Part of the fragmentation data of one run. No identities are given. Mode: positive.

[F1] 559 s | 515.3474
123.120[615];134.089[577];267.180[808];333.257[692];355.201[654];458.211[635];490.132[558];512.519[1000];513.409[615];513.497[788]

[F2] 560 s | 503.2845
95.050[69];255.081[87];333.103[60];377.352[58];431.406[65];457.275[119];497.510[60];501.297[113];501.360[196];503.283[1000]

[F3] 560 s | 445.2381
107.964[73];151.077[81];257.965[66];277.093[66];399.247[156];400.189[88];401.241[61];443.296[174];443.333[570];445.242[1000]

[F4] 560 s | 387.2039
114.094[76];149.045[79];205.157[74];223.064[71];296.187[82];341.182[90];370.819[71];385.253[178];385.295[117];387.199[1000]

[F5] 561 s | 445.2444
324.986[85];341.148[72];347.183[72];352.214[75];371.393[87];389.206[90];399.230[190];443.273[113];443.337[417];445.238[1000]

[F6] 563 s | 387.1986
97.061[123];163.155[107];207.163[91];339.342[110];341.195[132];359.797[91];385.256[487];385.287[302];385.341[160];387.201[1000]

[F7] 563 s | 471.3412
97.100[424];133.064[543];135.116[475];188.039[424];215.173[407];234.091[661];334.206[560];435.315[322];469.316[1000];469.425[475]

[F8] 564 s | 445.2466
117.093[38];140.155[33];147.112[40];166.094[44];205.102[46];352.154[44];399.236[91];443.294[205];443.336[362];445.241[1000]

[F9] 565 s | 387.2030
97.064[50];109.064[61];112.083[59];161.968[50];163.142[51];233.187[53];341.193[164];371.235[82];385.257[257];387.199[1000]

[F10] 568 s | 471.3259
89.058[53];152.117[80];175.102[51];199.148[71];214.116[56];321.100[100];321.289[71];361.008[91];429.196[58];471.331[1000]

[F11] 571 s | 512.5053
87.044[330];89.057[1000];121.100[381];137.135[402];173.137[330];274.278[443];494.486[587];495.509[412];510.403[598];512.508[526]

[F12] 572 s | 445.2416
89.047[71];169.096[71];288.205[76];344.707[129];399.247[105];400.251[60];442.421[87];443.190[73];443.333[520];445.240[1000]

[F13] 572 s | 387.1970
220.866[62];283.156[68];287.195[54];295.184[52];297.247[49];298.125[60];341.198[111];358.325[45];385.253[330];387.202[1000]

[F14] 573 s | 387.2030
99.079[76];114.077[49];253.004[82];283.165[53];339.347[122];341.187[118];385.253[225];385.287[276];385.339[73];387.200[1000]

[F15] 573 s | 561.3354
87.046[88];282.279[1000];309.325[152];310.310[436];380.361[96];411.326[112];516.348[90];558.415[141];559.383[976];559.510[526]

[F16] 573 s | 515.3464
84.035[75];109.103[66];137.128[71];189.889[63];194.108[63];243.122[80];256.266[58];291.117[80];291.824[73];515.353[1000]

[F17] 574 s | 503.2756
149.132[47];169.084[68];219.145[62];227.167[66];243.164[62];388.248[45];488.470[51];501.265[53];501.336[84];503.283[1000]

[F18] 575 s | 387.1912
139.005[464];240.192[381];271.108[310];297.828[417];341.121[310];341.200[523];385.128[274];385.255[785];385.293[1000];385.339[500]

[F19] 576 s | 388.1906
135.001[291];187.144[342];224.982[329];235.210[266];341.192[1000];382.427[494];386.256[494];386.307[494]

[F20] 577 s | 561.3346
281.293[77];282.279[329];299.305[119];309.324[84];310.309[137];515.317[79];558.361[88];559.382[989];559.514[382];561.326[1000]

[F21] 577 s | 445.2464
140.085[149];184.886[128];204.129[159];206.114[133];313.179[149];399.234[359];400.253[185];429.347[128];443.298[1000];443.336[795]

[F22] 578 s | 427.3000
83.088[70];99.116[57];109.102[70];177.089[52];182.156[70];201.193[107];258.855[67];361.260[60];413.378[55];427.302[1000]

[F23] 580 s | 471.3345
98.108[674];98.986[535];198.996[604];277.119[651];301.136[814];302.806[674];364.171[628];395.314[1000];403.157[535];469.481[558]

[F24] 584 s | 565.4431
89.056[182];282.282[1000];283.282[274];299.302[261];309.309[151];310.310[928];517.840[135];562.344[214];563.339[456];565.447[827]

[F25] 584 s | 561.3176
146.115[115];171.138[64];282.280[101];310.309[171];457.275[107];515.321[87];543.267[72];558.418[107];559.378[1000];559.507[148]

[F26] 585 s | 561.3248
90.976[68];282.278[106];299.303[107];310.311[222];457.280[57];515.324[143];559.379[891];559.521[195];559.573[63];561.326[1000]

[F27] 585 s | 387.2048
80.947[122];145.060[173];203.164[122];251.015[135];283.145[179];295.328[154];341.191[596];342.197[160];385.215[224];385.253[1000]

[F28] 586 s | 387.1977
97.062[34];200.975[44];235.766[49];246.971[37];283.144[34];341.195[73];385.170[41];385.252[117];385.300[98];387.200[1000]

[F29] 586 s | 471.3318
190.903[63];203.031[51];291.070[59];311.129[44];314.964[55];329.004[55];355.273[46];469.214[69];469.422[97];471.327[1000]

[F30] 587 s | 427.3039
90.982[98];93.069[126];143.114[57];161.132[85];233.234[126];247.196[88];259.042[60];362.257[104];411.099[69];427.300[1000]

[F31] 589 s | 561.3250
90.974[58];165.087[95];282.275[134];457.284[67];514.377[67];515.355[73];558.372[75];559.378[681];559.514[203];561.322[1000]

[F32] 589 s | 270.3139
134.999[49];156.148[44];187.061[42];210.186[35];226.248[53];227.258[42];268.253[49];270.318[1000]

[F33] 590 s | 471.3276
111.117[68];123.117[78];150.129[49];322.982[49];342.768[59];367.258[82];424.334[116];468.324[82];469.259[53];471.328[1000]

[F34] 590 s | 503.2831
80.946[64];84.047[76];152.042[76];208.108[78];375.380[59];457.287[86];463.227[67];501.310[185];501.346[188];503.281[1000]

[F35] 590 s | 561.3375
80.948[46];124.086[87];131.081[62];165.090[44];310.307[48];515.322[123];533.269[44];542.526[48];559.384[1000];559.519[260]

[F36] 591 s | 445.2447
161.085[53];199.959[55];284.150[52];341.193[85];385.153[57];399.238[210];443.269[55];443.299[247];443.337[238];445.240[1000]

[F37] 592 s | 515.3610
81.033[975];277.052[718];282.272[641];283.270[1000];290.836[718];335.294[539];338.162[795];347.138[846];395.235[616];512.491[718]

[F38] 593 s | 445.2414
107.966[74];259.050[42];285.810[33];341.192[61];389.298[36];399.235[102];440.469[39];443.246[65];443.332[147];445.242[1000]

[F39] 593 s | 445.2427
107.967[52];201.172[79];216.924[52];235.053[62];293.161[54];342.206[52];399.231[99];443.021[75];443.332[442];445.244[1000]

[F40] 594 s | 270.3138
122.895[75];135.006[78];138.905[51];169.106[87];190.905[126];193.030[51];254.249[66];268.270[78];270.312[1000]

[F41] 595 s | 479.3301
98.977[667];147.113[689];177.109[578];177.168[600];311.135[1000];340.969[822];365.192[734];385.136[756];411.042[600];477.483[822]

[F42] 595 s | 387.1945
186.078[43];263.044[36];283.149[34];299.112[30];341.194[140];343.199[33];371.235[34];384.263[33];385.251[204];387.195[1000]

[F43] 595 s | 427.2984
96.086[58];119.044[80];121.065[73];165.086[88];190.967[65];240.278[103];399.250[78];424.457[98];425.454[181];427.301[1000]

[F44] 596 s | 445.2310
191.080[144];211.190[179];226.961[236];237.006[200];279.013[159];371.773[159];399.238[646];427.196[133];443.245[144];443.328[1000]

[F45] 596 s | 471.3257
83.085[59];148.115[50];190.907[53];292.137[55];333.012[57];336.759[43];405.951[41];423.338[48];451.322[55];471.331[1000]

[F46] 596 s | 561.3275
225.126[72];226.950[56];264.273[140];282.277[193];310.311[131];515.317[217];546.529[110];559.382[728];559.514[353];561.323[1000]

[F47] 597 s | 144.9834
121.966[1000];131.962[205];133.963[39];144.985[171]

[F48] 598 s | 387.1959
133.082[51];218.921[42];283.156[73];329.117[61];341.196[141];370.286[53];385.257[203];385.284[126];385.341[43];387.201[1000]

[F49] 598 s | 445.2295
95.087[336];107.959[311];242.848[197];295.226[254];338.336[164];399.238[1000];402.751[328];429.347[172];443.302[631];443.332[968]

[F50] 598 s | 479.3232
90.978[44];98.984[330];137.005[54];169.076[48];190.901[64];433.225[44];435.356[67];459.294[54];477.790[46];479.324[1000]

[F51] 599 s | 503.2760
287.170[54];333.215[105];346.308[67];416.382[52];457.283[105];500.483[54];501.304[63];501.334[84];501.376[136];503.280[1000]

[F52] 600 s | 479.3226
87.047[111];98.985[382];161.137[108];182.972[58];197.074[71];221.028[58];227.202[68];283.172[92];421.179[92];479.320[1000]

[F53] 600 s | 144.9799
121.966[1000];122.967[21];123.966[57];131.870[41];131.960[381];144.981[443]

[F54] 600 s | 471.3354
133.100[53];195.102[67];433.000[104];455.118[58];468.414[84];468.550[53];469.265[65];469.345[56];469.420[72];471.330[1000]

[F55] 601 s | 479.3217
98.984[171];124.937[106];201.089[116];225.220[65];227.226[68];267.176[80];364.210[65];405.142[70];436.354[95];479.322[1000]

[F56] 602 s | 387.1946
164.918[38];219.007[44];252.963[44];295.194[38];296.322[47];304.974[41];341.200[44];357.194[39];385.257[158];387.199[1000]

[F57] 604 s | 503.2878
256.146[37];358.967[49];394.803[44];399.231[43];457.273[133];458.285[40];460.307[37];501.337[64];501.383[112];503.281[1000]

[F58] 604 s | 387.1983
80.946[32];142.107[42];181.947[25];306.366[46];318.999[42];341.191[190];383.347[43];385.254[149];385.289[91];387.200[1000]

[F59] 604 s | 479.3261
85.101[55];90.981[57];98.981[138];251.049[57];267.174[47];299.198[47];311.141[237];465.330[57];476.424[47];479.324[1000]

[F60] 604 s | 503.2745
168.075[52];354.236[55];399.235[74];435.220[46];457.277[71];463.650[52];487.305[59];501.158[61];501.306[132];503.281[1000]

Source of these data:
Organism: Homo sapiens
Instrument: maXis impact HD
Preparation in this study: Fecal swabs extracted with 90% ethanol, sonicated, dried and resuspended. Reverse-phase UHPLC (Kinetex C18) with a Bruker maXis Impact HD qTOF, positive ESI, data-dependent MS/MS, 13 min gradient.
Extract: 90% ethanol-water
Method: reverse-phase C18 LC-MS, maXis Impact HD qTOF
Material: stool (fecal swab)
Project: American Gut Phase 1 - Metabolomics
